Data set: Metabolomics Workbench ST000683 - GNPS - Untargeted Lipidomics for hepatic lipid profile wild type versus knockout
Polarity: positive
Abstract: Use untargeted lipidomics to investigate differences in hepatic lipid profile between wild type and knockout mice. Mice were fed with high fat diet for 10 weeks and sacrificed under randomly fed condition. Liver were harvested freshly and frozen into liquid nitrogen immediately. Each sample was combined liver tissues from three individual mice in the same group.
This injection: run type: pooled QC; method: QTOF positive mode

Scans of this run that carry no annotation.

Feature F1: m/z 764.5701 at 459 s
[102.1286, 74],[184.0738, 191],[185.0764, 59],[186.0792, 23],[495.2664, 36],[551.3279, 49],[579.5318, 88],[607.3927, 72],[623.5014, 999],[663.4468, 221]

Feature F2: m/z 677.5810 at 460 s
[59.0632, 216],[536.5503, 6],[558.1788, 8],[579.5297, 34],[616.1606, 8],[617.1800, 84],[618.1691, 10],[642.5502, 6],[675.4475, 7],[677.5812, 999]

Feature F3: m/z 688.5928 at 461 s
[313.2528, 57],[314.2544, 91],[339.2881, 232],[340.2913, 388],[341.2955, 249],[387.2893, 106],[388.2921, 268],[389.2942, 222],[653.5383, 448],[671.5504, 999]

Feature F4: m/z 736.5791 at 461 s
[184.0747, 28],[337.2713, 11],[415.3199, 31],[439.3066, 69],[463.3050, 120],[465.3175, 19],[575.4995, 278],[701.5568, 49],[719.5584, 49],[736.5804, 999]

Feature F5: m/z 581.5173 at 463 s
[250.2543, 157],[251.2566, 142],[264.2688, 58],[265.2711, 59],[268.2601, 40],[299.2635, 33],[325.2743, 36],[533.5491, 37],[545.5459, 100],[563.5566, 999]

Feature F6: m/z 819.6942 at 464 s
[184.0734, 214],[185.0766, 6],[586.5828, 6],[630.6074, 10],[636.6238, 9],[760.6140, 26],[761.5859, 59],[790.6243, 8],[813.6893, 14],[819.6872, 999]

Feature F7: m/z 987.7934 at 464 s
[184.0740, 135],[813.6818, 996],[987.7938, 999]

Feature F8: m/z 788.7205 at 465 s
[86.0981, 25],[125.0002, 71],[184.0729, 999],[185.0757, 385],[770.6606, 179],[786.1529, 87]

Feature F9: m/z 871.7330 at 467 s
[184.0726, 135],[813.6025, 22],[813.6816, 999],[871.7322, 182]

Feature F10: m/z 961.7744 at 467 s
[184.0737, 146],[787.6664, 999],[961.7750, 957]

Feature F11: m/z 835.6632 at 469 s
[184.0732, 15],[652.5989, 129],[776.5909, 227],[832.9958, 6],[835.6602, 999]

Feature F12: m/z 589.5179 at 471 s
[251.2418, 7],[313.2741, 47],[314.2779, 119],[315.2798, 144],[316.2820, 75],[552.5094, 20],[553.5117, 11],[554.5123, 310],[572.5159, 21],[589.5203, 999]

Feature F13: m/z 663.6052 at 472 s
[338.2780, 75],[339.2907, 289],[340.2941, 298],[363.2908, 175],[364.2945, 215],[495.2672, 144],[551.3295, 137],[607.3914, 174],[628.5391, 999],[646.5501, 640]

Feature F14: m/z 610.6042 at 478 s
[245.2260, 21],[263.2373, 47],[311.2572, 109],[313.2732, 525],[331.2830, 20],[337.2733, 461],[339.2876, 159],[575.5026, 999],[577.5186, 42],[593.5128, 86]

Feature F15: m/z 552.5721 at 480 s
[264.2656, 35],[268.2982, 294],[284.2954, 92],[286.3123, 52],[296.3379, 15],[534.5093, 13],[534.5580, 251],[535.5303, 13],[550.8096, 12],[552.5685, 999]

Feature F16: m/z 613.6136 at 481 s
[313.2742, 371],[314.2777, 370],[339.2896, 344],[340.2934, 400],[576.6827, 21],[577.5187, 52],[578.5209, 999],[596.5320, 93]

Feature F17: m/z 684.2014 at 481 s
[147.0652, 50],[207.0322, 89],[221.0846, 168],[266.9995, 80],[281.0515, 110],[341.0184, 460],[355.0705, 362],[400.9851, 75],[429.0885, 755],[684.2008, 999]

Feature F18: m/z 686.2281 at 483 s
[341.0150, 375],[341.3051, 848],[342.0183, 248],[343.0149, 505],[355.0691, 281],[357.0675, 335],[429.0881, 463],[430.0900, 341],[431.0879, 999],[669.5433, 191]

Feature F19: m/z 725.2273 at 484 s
[425.3283, 70],[426.3242, 73],[451.3401, 90],[452.3453, 145],[553.3368, 34],[578.5228, 263],[643.5266, 999],[664.4512, 41],[665.4630, 174],[725.2294, 252]

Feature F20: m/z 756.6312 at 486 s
[184.0727, 103],[397.2925, 29],[423.3105, 38],[483.3945, 25],[573.4846, 26],[577.5155, 999],[579.5236, 25],[697.4760, 29],[721.6069, 133],[739.6317, 27]

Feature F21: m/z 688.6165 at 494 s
[229.1936, 25],[271.2440, 20],[295.2405, 77],[313.2528, 172],[339.2903, 22],[341.3060, 999],[367.3194, 49],[387.2898, 184],[653.5448, 268],[671.5592, 340]

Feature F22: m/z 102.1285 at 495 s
[53.0058, 12],[57.0726, 22],[58.0684, 40],[60.0471, 523],[60.0838, 306],[61.0674, 13],[74.0971, 25],[84.0809, 18],[102.1279, 999]

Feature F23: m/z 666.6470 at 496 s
[341.3016, 158],[342.3060, 255],[364.2916, 159],[365.2966, 139],[369.2986, 205],[393.2996, 315],[575.4976, 337],[631.5545, 999],[648.6281, 187],[649.5623, 442]

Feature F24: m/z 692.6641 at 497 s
[59.0628, 74],[340.2890, 46],[392.3226, 42],[393.3312, 34],[413.2687, 58],[414.2694, 82],[577.5230, 101],[657.5718, 185],[675.5762, 176],[692.6611, 999]

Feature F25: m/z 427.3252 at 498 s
[121.0980, 46],[162.9451, 150],[185.1184, 63],[264.2681, 144],[297.2425, 34],[383.1752, 39],[406.3332, 45],[418.3270, 236],[418.8309, 73],[427.3244, 999]

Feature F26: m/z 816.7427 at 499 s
[125.0004, 56],[184.0731, 999],[185.0762, 346],[758.5720, 31],[798.6926, 163],[814.0969, 74]

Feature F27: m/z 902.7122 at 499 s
[184.0733, 79],[573.4862, 60],[575.4995, 41],[603.5370, 72],[611.4683, 36],[815.6925, 390],[849.6966, 48],[867.7015, 133],[885.6990, 74],[902.7204, 999]

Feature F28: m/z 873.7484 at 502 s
[184.0734, 134],[576.5038, 27],[786.6023, 34],[815.6981, 999],[873.7499, 356]

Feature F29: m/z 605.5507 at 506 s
[252.2678, 112],[253.2700, 86],[264.2686, 999],[265.2718, 861],[282.2793, 173],[283.2831, 159],[341.3608, 38],[575.5959, 107],[587.5954, 401],[603.6556, 43]

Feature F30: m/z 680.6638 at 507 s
[59.0634, 255],[264.2673, 28],[381.2989, 44],[495.2651, 75],[551.3265, 86],[604.6010, 97],[607.3889, 144],[622.6101, 26],[663.4518, 408],[680.6630, 999]

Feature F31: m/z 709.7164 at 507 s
[59.0631, 11],[88.1132, 314],[264.2689, 48],[574.5928, 8],[586.5787, 11],[586.6036, 8],[604.5977, 252],[622.6129, 87],[632.6166, 13],[709.7142, 999]

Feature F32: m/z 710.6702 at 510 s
[88.1138, 999],[89.1172, 133],[264.2691, 188],[265.2728, 56],[575.5886, 34],[587.5919, 47],[604.5997, 591],[605.6016, 720],[622.6123, 182],[623.6157, 275]

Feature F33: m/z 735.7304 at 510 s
[88.1139, 334],[184.0749, 45],[185.0760, 8],[264.2692, 42],[282.2779, 7],[612.6013, 19],[630.6161, 253],[648.6275, 112],[733.3957, 7],[735.7328, 999]

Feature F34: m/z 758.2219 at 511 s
[147.0656, 74],[184.0735, 75],[221.0846, 139],[281.0509, 465],[341.0182, 258],[355.0703, 213],[415.0369, 202],[429.0884, 343],[503.1067, 460],[758.2184, 999]

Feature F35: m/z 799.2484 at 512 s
[59.0630, 101],[184.0735, 14],[392.2885, 7],[543.4033, 8],[577.5134, 6],[796.6978, 5],[799.2472, 999]

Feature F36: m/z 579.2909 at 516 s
[301.1407, 999],[579.2936, 170]

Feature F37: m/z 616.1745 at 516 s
[498.1433, 29],[557.1655, 118],[581.5395, 39],[616.1747, 999]

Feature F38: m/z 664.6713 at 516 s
[495.2676, 262],[496.2681, 766],[551.3291, 172],[552.3325, 719],[607.3910, 134],[608.3937, 999],[629.5448, 640],[646.6415, 417],[647.5509, 228],[664.6664, 583]

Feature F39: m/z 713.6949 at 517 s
[88.1126, 230],[625.6241, 42],[626.5890, 78],[626.6255, 24],[626.6450, 17],[651.5065, 18],[654.1359, 17],[696.6159, 22],[697.3034, 16],[713.6958, 999]

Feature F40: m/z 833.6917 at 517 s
[59.0626, 19],[184.0732, 73],[533.4276, 18],[562.4643, 19],[576.5076, 21],[650.5229, 73],[774.5091, 83],[798.6580, 15],[816.6774, 40],[833.6824, 999]

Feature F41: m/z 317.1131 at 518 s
[89.1221, 32],[98.9732, 33],[102.0913, 126],[132.0672, 77],[239.0977, 39],[256.9641, 198],[256.9842, 67],[282.2453, 42],[300.2542, 73],[317.1169, 999]

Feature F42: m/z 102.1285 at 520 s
[58.0680, 56],[60.0473, 756],[60.0840, 275],[74.0991, 43],[102.1281, 999]

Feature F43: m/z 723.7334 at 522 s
[88.1132, 286],[264.2682, 41],[551.3250, 9],[600.6075, 14],[607.3948, 14],[618.6134, 215],[636.6266, 79],[663.4528, 88],[706.4986, 15],[723.7312, 999]

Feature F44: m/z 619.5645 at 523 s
[250.2538, 245],[251.2556, 190],[252.2691, 110],[253.2718, 80],[264.2688, 999],[265.2711, 830],[282.2774, 164],[283.2803, 142],[589.6077, 86],[601.6112, 559]

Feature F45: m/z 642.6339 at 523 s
[313.2737, 11],[341.3027, 29],[369.3424, 9],[594.6211, 26],[607.5598, 123],[607.6129, 10],[624.5756, 18],[624.6196, 21],[640.5798, 9],[642.6313, 999]

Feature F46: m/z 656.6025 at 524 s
[329.2447, 152],[383.3171, 535],[411.3510, 305],[439.3791, 999],[467.4077, 289],[495.4411, 491],[523.4595, 215],[591.3727, 227],[621.5735, 743],[639.5707, 255]

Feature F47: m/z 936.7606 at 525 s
[573.4877, 422],[575.4989, 76],[591.4975, 88],[599.5024, 108],[621.4750, 72],[639.4939, 59],[647.5051, 94],[658.6045, 578],[901.7237, 999],[919.7438, 178]

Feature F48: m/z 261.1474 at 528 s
[98.9760, 999],[99.9812, 376],[141.0050, 231],[141.0435, 132],[158.9957, 140],[159.0307, 211],[160.0011, 274],[160.0415, 141],[200.0580, 315],[226.1942, 377]

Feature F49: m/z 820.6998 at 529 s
[493.3933, 67],[521.4191, 197],[547.4330, 199],[549.4892, 25],[564.4660, 27],[577.5158, 104],[603.5323, 73],[785.6704, 33],[803.6835, 70],[820.6948, 999]

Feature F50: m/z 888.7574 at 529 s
[571.4755, 54],[573.4855, 289],[575.5033, 109],[589.4808, 57],[591.4968, 60],[599.5008, 296],[601.5181, 101],[853.7288, 999],[871.7397, 212],[888.7536, 916]

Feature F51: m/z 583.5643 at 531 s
[285.2395, 42],[313.2719, 606],[341.2991, 100],[548.5366, 26],[565.5488, 999],[566.5556, 82],[583.5609, 287]

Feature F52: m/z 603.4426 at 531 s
[95.0827, 15],[119.0835, 24],[121.1040, 36],[197.0807, 240],[241.1846, 15],[252.2665, 16],[252.2850, 16],[353.3223, 19],[385.2462, 16],[603.4391, 999]

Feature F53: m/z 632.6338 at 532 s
[252.2675, 72],[264.2677, 521],[282.2789, 114],[368.3868, 26],[602.6211, 48],[614.6201, 167],[632.6295, 999]

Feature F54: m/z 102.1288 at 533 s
[57.0722, 13],[58.0666, 55],[60.0473, 633],[60.0836, 286],[61.0661, 16],[72.0818, 13],[74.0984, 43],[84.0826, 22],[102.1279, 999]

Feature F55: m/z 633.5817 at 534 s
[252.2682, 111],[253.2710, 81],[264.2680, 999],[265.2715, 812],[282.2791, 187],[283.2814, 144],[369.3913, 47],[603.6242, 129],[615.6257, 511],[631.6215, 44]

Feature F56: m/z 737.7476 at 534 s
[88.1132, 265],[264.2674, 39],[282.2761, 6],[602.6170, 7],[614.6201, 20],[632.6292, 248],[650.6439, 100],[702.5815, 7],[720.5162, 11],[737.7469, 999]

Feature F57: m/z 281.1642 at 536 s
[121.0281, 45],[122.0325, 34],[123.0339, 35],[149.0237, 476],[150.0264, 767],[151.0281, 999],[205.0875, 39],[206.0875, 58],[207.0909, 151],[281.1645, 215]

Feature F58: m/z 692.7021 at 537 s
[59.0630, 88],[301.1411, 134],[302.1439, 99],[413.2653, 274],[414.2695, 419],[577.5233, 355],[657.5713, 53],[672.6349, 36],[674.6511, 46],[692.7021, 999]

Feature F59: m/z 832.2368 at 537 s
[221.0846, 105],[266.9994, 43],[281.0518, 187],[341.0184, 74],[355.0707, 468],[415.0374, 69],[429.0895, 104],[503.1083, 101],[577.1274, 48],[832.2402, 999]

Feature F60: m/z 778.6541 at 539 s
[221.0471, 93],[473.3275, 160],[549.4865, 57],[575.5033, 195],[577.5219, 110],[603.5292, 271],[725.6084, 56],[743.6173, 436],[761.6326, 122],[778.6541, 999]
